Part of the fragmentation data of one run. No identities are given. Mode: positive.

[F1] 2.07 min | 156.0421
strong (>30%): 156.0423 113.9637
medium (5-30%): 72.9375 74.0968 131.9744 90.9480 150.9684 132.9586 130.0631
weak (<5%): 108.9584 70.0896

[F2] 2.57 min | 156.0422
strong (>30%): 156.0423 113.9637
medium (5-30%): 72.9374 74.0967 131.9745 130.0629 90.9477 150.9688 132.9584
weak (<5%): 115.9644 70.9583 114.9665 74.9372 50.0626

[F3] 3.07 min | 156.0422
strong (>30%): 156.0422 113.9637
medium (5-30%): 72.9375 131.9744 74.0968 90.9478 130.0630
weak (<5%): 115.9642 132.9584 150.9692 96.9687 74.9378 85.9768 96.8590 99.9366 67.9793

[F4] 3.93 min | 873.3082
strong (>30%): 106.0653 201.0661 174.0586
medium (5-30%): 333.0899 191.0849 324.1376 381.1597 306.1234 334.1208 160.0424 219.0772 173.0710 391.1407 163.0871 259.0711 128.0530 175.0873 190.0978 217.0647 307.1125 189.0692
weak (<5%): 279.1165 151.0868 200.0371 147.0921 870.2761 363.1493 114.0375

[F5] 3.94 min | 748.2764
strong (>30%): 106.0653
medium (5-30%): 209.0921 163.0871 191.0825 192.0660 333.0912 381.1572 279.1132 160.0431 324.1356
weak (<5%): 201.0663 266.1145 164.0714 174.0583 307.1110 399.1664 334.1202 173.0713

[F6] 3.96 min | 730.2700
strong (>30%): 106.0652
medium (5-30%): 174.0588 191.0836 333.0891 324.1366 163.0864 160.0428 217.0641 248.1039 381.1588 200.0384 201.0657 350.1175
weak (<5%): 173.0716 307.1119 279.1134 175.0865 128.0532 631.1174 213.0650 407.1363 540.1906 259.0695 649.3681 336.1334 350.2650 91.9322

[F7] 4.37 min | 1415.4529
strong (>30%): 106.0653
medium (5-30%): 333.0911 160.0426 201.0658 163.0866 173.0714 259.0718 940.7650 1265.8796
weak (<5%): 279.1143 847.5342 557.4643 127.1208 235.8387 70.0655

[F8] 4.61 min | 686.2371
strong (>30%): 160.0428 106.0652 114.0374
medium (5-30%): 162.0388 174.0588 259.0739 201.0658 173.0722 161.0461 301.3055 254.1272 141.1183
weak (<5%): 70.0656 51.0616 67.9671

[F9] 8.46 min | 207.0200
strong (>30%): 115.9642 133.9747
medium (5-30%): 184.0012 116.9717 165.9914
weak (<5%): 113.9638 156.9911

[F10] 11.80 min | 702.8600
strong (>30%): 226.9518 158.9643 90.9767
medium (5-30%): 362.9266
weak (<5%): 294.9387

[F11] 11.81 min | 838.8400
strong (>30%): 226.9518 158.9644 90.9767
medium (5-30%): 362.9268 430.9149
weak (<5%): 294.9384

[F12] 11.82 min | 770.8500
strong (>30%): 226.9518 158.9644 90.9768
medium (5-30%): 362.9265 430.9144

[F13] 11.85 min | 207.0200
strong (>30%): 115.9642 133.9748
medium (5-30%): 184.0018 165.9911 116.9719
weak (<5%): 156.9908

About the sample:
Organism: Mus musculus
MS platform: Q Exactive
Extract: methanol-water (1:1)
Method: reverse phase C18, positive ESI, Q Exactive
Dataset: ABX 3D Mouse Plates 1-16
